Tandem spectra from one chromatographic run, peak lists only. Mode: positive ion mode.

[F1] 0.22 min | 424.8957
112.897 181
114.894 120
180.894 123
222.866 63
242.845 58
248.867 105
255.034 70
288.917 60
312.861 106
337.026 83
337.060 70
381.027 1000
382.024 66
390.981 70

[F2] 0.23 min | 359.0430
96.921 27
138.054 30
199.988 59
204.023 38
226.009 36
243.031 49
255.029 37
269.050 179
287.059 54
300.940 28
301.034 52
313.032 20
315.054 34
359.043 1000

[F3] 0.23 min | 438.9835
80.948 34
196.865 71
198.861 85
206.895 34
222.887 42
256.821 39
258.825 35
261.012 66
312.780 39
381.021 196
382.029 42
397.001 35
403.008 1000
404.012 128

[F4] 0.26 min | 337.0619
132.002 60
146.019 24
175.047 18
178.009 17
203.076 71
204.022 120
217.057 18
221.052 13
233.051 16
235.069 12
247.067 53
279.058 104
293.073 22
337.063 1000

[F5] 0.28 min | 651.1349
203.052 23
269.049 49
301.032 25
315.079 1000
316.083 111
317.087 27
337.058 26
359.043 699
360.044 98
381.025 23
403.006 41
438.989 24
472.990 30
651.134 396

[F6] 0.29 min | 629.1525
203.076 15
204.022 25
315.080 164
316.081 22
337.061 1000
338.064 138
339.064 26
403.007 11
412.969 14
413.974 11
629.153 89

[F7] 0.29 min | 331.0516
128.001 38
195.042 57
203.033 57
203.058 94
215.034 33
225.053 87
243.066 81
244.070 35
261.081 90
262.942 45
269.041 64
287.052 249
305.064 156
331.052 1000

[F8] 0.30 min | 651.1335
269.045 51
294.141 14
301.040 22
315.080 1000
316.081 158
317.084 32
337.069 18
357.020 16
359.043 594
360.045 84
375.003 15
403.006 20
575.121 15
651.134 247

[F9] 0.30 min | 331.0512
181.031 29
199.079 29
213.059 34
216.012 42
225.055 114
243.062 149
251.037 50
261.073 29
263.057 35
269.041 128
287.055 119
288.057 50
305.062 156
331.052 1000

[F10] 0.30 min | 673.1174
315.079 647
316.081 91
331.057 44
337.060 558
338.059 63
353.037 38
359.042 91
375.006 39
381.024 510
382.025 51
460.973 43
653.104 41
670.127 56
673.116 1000

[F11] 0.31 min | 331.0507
150.982 31
163.055 36
164.939 39
183.009 35
212.997 33
225.050 65
243.062 69
259.059 40
269.042 145
287.055 146
298.049 32
305.064 249
306.068 63
331.053 1000

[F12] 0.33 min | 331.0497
150.062 79
179.044 87
183.044 91
185.022 89
186.034 125
201.155 96
215.018 79
231.087 91
243.064 226
273.279 135
287.054 188
305.060 120
315.000 84
331.054 1000

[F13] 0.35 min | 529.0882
164.920 61
203.079 93
237.072 60
279.062 111
293.093 83
337.058 1000
338.065 151
353.029 232
359.038 292
360.048 228
362.095 63
375.912 61
433.187 75
451.996 67

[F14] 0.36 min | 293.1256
88.040 12
114.054 11
132.065 337
133.067 25
160.060 1000
161.063 54
247.094 35
276.144 14

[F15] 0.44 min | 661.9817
315.085 148
331.043 60
358.924 88
366.935 55
371.036 75
376.002 58
382.023 63
390.924 80
413.958 73
516.930 55
570.930 83
608.209 80
622.030 289
659.984 1000

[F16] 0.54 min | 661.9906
191.039 92
299.969 92
421.926 58
454.957 41
460.974 49
481.846 53
520.525 66
554.514 95
567.148 49
571.040 80
603.484 53
622.023 262
659.896 68
659.983 1000

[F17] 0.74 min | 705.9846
517.995 21
521.589 20
530.107 17
533.993 23
540.016 21
582.028 38
623.789 17
636.886 19
640.825 17
644.011 1000
644.122 28
645.013 151
646.007 19
657.860 21

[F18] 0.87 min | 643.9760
83.022 1000
262.030 842
480.779 632
481.948 737
522.984 842
542.010 632
602.013 474
602.039 579
619.964 973
634.371 447
640.990 1000
642.241 579

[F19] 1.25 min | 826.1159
83.019 50
146.052 50
188.068 69
205.095 223
475.005 66
519.995 54
540.016 88
587.017 48
591.792 54
622.028 1000
623.025 199
644.015 53
685.499 59
751.874 53

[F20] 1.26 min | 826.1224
188.072 86
205.097 286
206.096 102
518.876 35
523.762 46
558.014 53
621.742 35
621.840 51
621.958 41
622.027 1000
623.036 222
644.004 47
645.010 45
713.968 36

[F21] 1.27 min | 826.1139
143.074 27
146.061 30
164.013 26
188.071 266
205.096 183
205.239 26
208.062 38
246.125 29
289.946 25
393.193 31
540.004 75
622.029 1000
623.052 130
644.013 58

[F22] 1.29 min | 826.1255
147.060 38
188.072 186
205.097 357
206.096 56
352.935 33
477.990 97
540.000 91
584.452 36
622.034 1000
622.913 50
623.025 107
644.010 121
662.837 33
665.994 36

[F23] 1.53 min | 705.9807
80.945 24
82.944 23
352.944 19
402.943 19
532.693 24
589.407 24
599.959 23
602.030 27
617.050 28
640.995 24
644.013 1000
644.420 21
645.014 114
646.015 53

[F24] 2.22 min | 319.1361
168.105 92
239.043 61
261.135 146
293.052 79
319.136 1000

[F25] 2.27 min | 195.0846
95.068 19
138.066 126
195.089 1000

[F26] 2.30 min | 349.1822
163.010 57
228.954 31
230.990 78
232.992 47
244.983 53
245.011 96
256.891 67
262.983 147
282.011 57
322.979 43
349.182 1000

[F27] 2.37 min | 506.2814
129.101 307
159.090 634
173.093 176
175.118 282
224.885 214
232.989 185
444.263 210
455.723 336
459.247 260
462.509 206
481.261 227
488.281 252
491.743 193
506.278 1000

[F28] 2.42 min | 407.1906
86.095 61
159.093 67
213.124 80
216.104 168
232.980 135
241.078 74
258.122 63
288.206 168
289.211 69
298.951 63
331.198 63
363.023 65
405.270 147
407.190 1000

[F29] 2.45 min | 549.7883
110.069 42
159.089 38
175.119 22
187.088 26
195.086 28
279.127 27
296.155 47
306.120 23
324.146 86
325.148 37
341.182 26
471.215 25
537.796 22
549.788 1000

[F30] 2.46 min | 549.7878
110.072 196
159.090 155
170.059 106
175.117 130
216.100 57
222.094 82
271.175 66
274.880 66
296.151 104
324.142 101
436.488 89
481.205 75
540.226 62
549.788 1000

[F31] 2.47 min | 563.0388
193.100 80
234.841 90
291.714 70
293.015 1000
295.009 83
311.035 78
391.018 80
415.022 60
472.921 68
497.913 65
520.925 73
538.042 126
545.043 113
561.256 73

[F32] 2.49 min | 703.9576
126.052 111
144.063 49
167.035 142
256.167 51
274.089 150
275.106 66
292.102 75
582.534 51
608.008 78
608.658 52
639.326 51
643.925 52
644.008 1000
645.019 113

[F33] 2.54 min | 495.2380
216.917 64
299.171 136
318.141 92
355.078 95
355.097 98
384.961 54
430.183 95
437.232 414
439.048 163
439.210 85
455.051 85
489.004 81
495.244 1000

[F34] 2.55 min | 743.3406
85.043 209
168.081 230
240.137 435
311.179 250
354.186 225
497.125 193
497.204 234
613.206 205
659.750 180
680.345 307
680.855 180
737.682 451
737.981 279
743.337 1000

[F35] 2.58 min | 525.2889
87.043 23
224.023 20
244.086 32
304.776 17
332.935 22
347.048 26
416.897 26
457.167 34
480.770 22
483.157 23
489.311 20
505.254 15
510.902 23
525.288 1000

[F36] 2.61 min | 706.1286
173.125 119
197.126 72
328.163 44
469.939 83
491.763 56
509.007 49
533.667 53
555.846 55
582.338 46
595.645 55
598.764 47
644.010 1000
645.004 179
703.892 57

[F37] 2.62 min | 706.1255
82.944 98
136.077 86
201.125 143
300.197 73
392.809 86
455.731 75
569.323 159
569.958 83
639.082 71
643.896 75
644.011 1000
644.844 81
645.003 185
646.038 96

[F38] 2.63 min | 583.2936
178.117 90
276.972 69
337.109 75
358.916 72
386.972 69
455.068 90
491.240 117
504.156 63
512.946 105
525.279 84
525.830 75
526.576 99
563.011 81
583.291 1000

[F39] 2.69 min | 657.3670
124.045 54
159.821 43
250.048 45
265.073 40
285.187 40
329.142 44
401.187 67
470.865 39
590.839 53
597.168 44
605.302 59
635.602 55
654.157 44
657.368 1000

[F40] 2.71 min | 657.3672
134.999 76
501.068 62
508.878 56
515.179 68
516.532 78
521.256 58
536.956 56
540.023 78
556.360 85
559.107 74
559.405 68
578.366 62
640.986 78
657.369 1000

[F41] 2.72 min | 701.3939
144.063 48
391.062 45
403.180 52
491.742 51
523.060 45
532.855 57
554.888 51
562.707 64
577.830 57
644.006 635
645.020 95
645.052 88
656.761 51
701.391 1000

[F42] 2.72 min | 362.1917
86.097 97
159.963 65
252.010 86
257.046 97
278.985 86
299.080 86
342.083 95
362.195 1000

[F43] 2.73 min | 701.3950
110.072 52
186.071 30
274.979 42
318.957 38
347.195 38
441.907 40
482.764 37
484.034 29
584.988 32
593.728 38
642.794 32
644.011 1000
645.005 50
701.388 752

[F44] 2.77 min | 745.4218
86.096 69
468.808 53
496.820 53
524.998 87
531.138 55
537.284 55
548.190 62
555.665 78
558.944 53
602.012 60
658.467 107
681.511 75
743.478 64
745.421 1000

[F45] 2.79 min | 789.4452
177.008 129
270.141 145
420.101 102
555.019 92
571.156 129
592.851 119
595.083 89
611.713 109
644.006 92
652.822 158
731.163 145
752.124 92
768.468 99
789.450 1000

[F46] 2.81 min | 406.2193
89.059 81
102.063 112
133.084 81
161.059 122
177.101 106
203.076 166
221.113 109
292.949 106
341.236 100
358.252 88
361.972 103
362.956 128
382.059 91
406.217 1000

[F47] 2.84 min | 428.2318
133.088 99
137.062 173
177.089 158
221.137 81
258.894 74
261.110 87
263.201 74
304.198 68
366.880 74
379.976 50
403.037 127
422.878 68
426.106 115
428.232 1000

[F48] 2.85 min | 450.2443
149.065 60
178.887 54
232.123 69
264.940 64
276.155 141
277.105 54
284.971 54
287.142 52
310.904 94
316.993 58
360.918 60
426.977 79
447.738 62
450.244 1000

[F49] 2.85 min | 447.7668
203.064 409
223.167 215
265.165 323
275.082 323
276.158 1000
280.944 280
300.909 215
308.885 312
308.989 312
309.105 312
311.011 215
322.938 419
360.896 387
406.184 247

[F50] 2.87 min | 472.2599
133.086 287
223.970 103
233.073 121
244.121 96
299.143 88
339.088 169
373.929 114
387.093 143
401.936 110
441.194 147
461.764 206
469.262 129
470.747 140
472.255 1000

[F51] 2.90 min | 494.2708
149.060 267
182.967 146
195.013 157
210.124 125
245.135 139
255.087 142
280.880 139
297.148 135
317.103 125
319.089 146
322.958 114
366.009 114
491.257 185
494.274 1000

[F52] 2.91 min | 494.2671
124.074 79
149.096 169
177.118 125
207.076 75
253.037 86
258.214 81
281.074 72
303.190 94
320.135 132
374.008 72
434.971 83
452.052 107
453.140 75
494.267 1000

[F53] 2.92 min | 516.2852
179.057 98
199.023 153
210.122 216
214.177 95
292.139 84
337.138 111
340.109 90
343.185 414
404.004 90
417.016 137
420.038 87
435.001 87
494.826 87
516.284 1000

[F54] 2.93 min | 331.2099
82.943 52
198.078 61
213.102 88
223.117 50
241.098 56
245.069 56
253.199 52
267.907 41
283.105 124
283.334 49
301.123 122
311.061 45
319.894 47
331.210 1000

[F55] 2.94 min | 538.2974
133.082 91
165.011 77
171.073 91
254.147 80
325.100 103
371.721 91
404.915 75
439.008 87
452.127 82
477.826 77
511.726 77
527.304 105
536.341 77
538.300 1000

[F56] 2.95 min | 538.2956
89.057 80
125.030 80
133.085 190
158.997 84
219.171 73
249.098 97
363.078 89
364.106 84
398.912 73
406.888 82
411.944 95
436.775 66
450.995 80
538.295 1000

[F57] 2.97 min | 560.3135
107.966 118
254.142 158
276.908 108
331.180 94
388.082 84
389.155 115
389.253 125
404.762 84
425.078 121
459.015 165
463.107 115
500.818 128
549.318 84
560.308 1000

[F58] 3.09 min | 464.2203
203.066 358
272.219 129
284.895 116
288.157 289
289.166 160
289.230 126
297.121 157
298.125 330
302.119 138
332.175 129
354.910 107
398.110 132
420.036 110
464.220 1000

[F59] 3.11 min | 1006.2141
185.089 75
484.875 82
644.012 1000
645.022 234
733.829 84
843.088 135
858.323 77
923.980 84
928.927 101
945.134 111
946.982 99
970.288 147
999.595 75
1001.968 159

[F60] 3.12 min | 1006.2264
99.041 98
120.077 101
412.879 98
448.959 103
522.893 92
534.038 103
556.579 90
640.752 95
644.015 1000
700.842 98
750.622 87
859.325 101
980.004 98
980.349 136

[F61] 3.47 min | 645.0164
124.080 357
209.098 388
287.139 316
381.280 316
382.402 296
412.183 439
455.316 347
466.848 326
471.200 357
482.202 306
531.453 316
535.002 418
541.037 449
645.014 1000

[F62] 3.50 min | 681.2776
212.128 79
231.076 72
262.100 70
299.097 70
299.136 1000
335.126 79
338.151 82
407.326 75
429.166 690
430.166 151
474.538 103
531.114 77
531.230 72
651.249 75

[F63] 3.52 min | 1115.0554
148.057 805
358.175 466
462.224 762
687.353 466
762.413 983
874.496 500
994.508 475
1001.752 483
1023.438 483
1048.833 500
1066.895 483
1091.397 491
1106.751 500
1115.051 1000

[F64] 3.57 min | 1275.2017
293.105 641
358.171 1000
1188.007 702
1191.384 557
1207.262 557
1226.651 740
1238.244 748
1249.442 557
1254.259 572
1256.290 588
1267.754 603
1268.374 572
1271.092 557
1275.213 664

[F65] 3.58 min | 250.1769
168.035 47
202.981 67
207.137 85
220.969 137
228.925 80
232.073 62
233.930 88
241.073 47
250.178 1000

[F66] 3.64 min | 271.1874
121.092 32
135.044 83
143.047 34
171.033 52
185.156 28
195.138 28
201.053 161
219.089 28
271.186 1000

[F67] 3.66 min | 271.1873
84.957 138
107.895 142
135.041 198
152.973 116
172.952 101
201.055 597
202.060 108
210.970 142
247.019 149
250.793 101
252.191 90
253.178 138
255.159 112
271.186 1000

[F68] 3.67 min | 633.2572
255.120 45
286.127 45
299.137 366
317.128 29
327.133 81
333.138 37
397.429 37
409.145 31
427.153 54
428.163 49
429.165 69
455.214 31
627.754 30
633.256 1000

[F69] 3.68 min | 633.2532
177.106 40
187.087 49
202.142 40
205.094 48
255.111 71
299.140 434
300.140 176
327.127 57
327.150 47
333.142 45
427.147 95
429.172 72
515.222 42
633.252 1000

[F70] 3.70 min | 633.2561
253.131 111
279.113 108
283.111 134
285.116 108
299.139 918
327.092 114
327.131 146
371.140 117
409.013 111
429.178 114
481.177 122
514.232 128
594.779 111
633.255 1000

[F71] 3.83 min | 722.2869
132.073 86
190.947 98
271.143 84
272.898 123
287.151 109
299.138 1000
300.147 229
300.231 107
302.141 89
406.147 384
407.141 123
418.144 477
419.147 205
704.285 391

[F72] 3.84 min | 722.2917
120.076 112
170.062 158
178.905 121
259.139 102
299.141 1000
300.138 186
340.164 115
388.874 112
418.136 351
418.173 109
669.851 109
681.357 109
704.274 500
719.391 158

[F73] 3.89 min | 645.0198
123.044 640
229.101 720
297.893 600
299.144 860
377.897 840
382.829 600
393.989 1000
423.780 800
437.003 780
501.939 1000
534.977 660
559.261 880
576.840 560
587.221 580

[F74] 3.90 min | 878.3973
308.125 1000
309.127 149
310.129 21
326.137 154
327.139 21
593.261 179
594.265 73
595.273 18

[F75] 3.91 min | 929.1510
168.069 80
195.072 78
308.125 1000
309.126 196
326.136 123
636.845 74
644.012 804
645.001 109
645.320 74
799.062 87
813.732 76
882.642 80
915.047 132
921.303 149

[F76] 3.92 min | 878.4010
159.094 16
308.074 15
308.125 1000
309.130 131
310.135 23
326.133 102
327.139 19
349.151 11
593.260 234
594.268 60
596.282 11
706.384 12
844.970 12
870.986 12

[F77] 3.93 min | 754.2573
129.100 95
171.073 95
231.058 95
286.125 120
299.138 946
300.142 428
317.094 175
450.108 422
468.122 122
568.010 104
584.264 1000
585.268 340
587.275 134
736.256 299

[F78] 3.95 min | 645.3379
83.017 415
174.877 354
282.939 513
306.785 378
311.107 354
336.831 537
361.224 342
370.786 403
428.874 439
440.915 354
469.293 1000
470.299 634
524.818 366
601.071 378

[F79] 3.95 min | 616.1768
195.002 492
309.946 273
311.953 402
334.923 265
371.984 273
406.207 348
455.986 280
477.987 545
540.003 462
558.015 492
558.171 288
581.258 303
582.181 265
616.181 1000

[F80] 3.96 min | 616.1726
218.857 344
268.925 336
346.993 311
362.299 311
413.926 386
441.088 277
455.987 403
465.102 311
475.991 1000
477.990 412
480.185 286
584.269 655
584.476 353
616.171 403

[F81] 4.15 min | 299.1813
93.070 67
134.962 73
185.047 79
218.191 64
223.123 49
229.971 61
241.124 91
253.177 204
257.238 91
279.231 88
280.232 55
299.186 1000

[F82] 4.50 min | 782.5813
86.097 113
179.078 110
184.073 1000
267.185 75
294.144 94
319.193 94
334.859 124
378.226 73
398.841 97
450.472 83
463.208 89
716.006 73
719.333 75
767.027 89

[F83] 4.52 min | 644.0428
80.941 762
197.195 1000
205.013 762
256.195 714
268.958 785
271.081 666
314.866 762
341.301 928
394.851 1000
434.248 905
520.382 666
577.200 666
599.271 643
600.843 643

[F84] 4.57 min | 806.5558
183.152 61
184.073 1000
185.075 138
377.915 56
397.310 68
458.836 65
466.651 77
496.338 70
579.828 63
734.794 65
754.387 72
769.895 65
804.526 100
806.566 488

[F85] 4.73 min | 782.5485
121.008 45
124.999 50
138.048 36
184.073 1000
320.164 33
355.217 40
371.166 66
560.650 50
583.298 37
587.618 41
626.120 41
633.675 41
779.383 40
780.556 34

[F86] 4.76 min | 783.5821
125.001 34
184.072 1000
185.078 36
323.261 34
430.831 34
436.425 28
464.884 29
467.376 34
542.479 31
645.030 41
725.972 29
779.396 34
780.532 41
783.571 164

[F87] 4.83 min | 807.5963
80.947 26
184.073 1000
206.052 34
252.976 25
255.114 32
282.891 25
415.731 46
496.324 26
621.482 71
640.839 27
729.635 26
735.352 27
804.540 53
805.544 38

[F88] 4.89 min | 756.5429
132.003 47
184.073 1000
189.966 46
226.050 50
273.182 56
293.100 61
382.275 52
470.800 50
487.288 44
496.363 44
582.924 55
644.005 47
687.748 47
756.551 237

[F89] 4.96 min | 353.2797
80.946 134
125.127 115
132.097 111
143.960 127
184.072 373
191.147 111
264.272 169
265.273 124
295.291 185
313.299 210
331.307 1000
332.305 194
349.327 159
351.234 108

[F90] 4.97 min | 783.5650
98.987 24
153.087 21
177.162 25
184.073 1000
185.077 102
186.082 36
208.066 19
216.971 22
455.268 21
542.482 22
779.571 30
780.558 22
781.559 33
783.573 194

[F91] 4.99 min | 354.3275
75.027 138
77.005 198
80.949 198
99.062 138
163.033 160
179.026 129
184.061 129
264.265 415
275.264 145
313.297 349
314.289 126
331.300 1000
332.305 412
354.326 450

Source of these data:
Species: Homo sapiens
MS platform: maXis
Preparation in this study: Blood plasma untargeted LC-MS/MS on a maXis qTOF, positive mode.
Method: LC-MS/MS positive mode maXis
Clinical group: before antibiotics
Time: 005 min after dosing
Treatment: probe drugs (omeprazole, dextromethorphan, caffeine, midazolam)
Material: blood plasma
Study: INN - Drug Metabolism Blood
Keywords: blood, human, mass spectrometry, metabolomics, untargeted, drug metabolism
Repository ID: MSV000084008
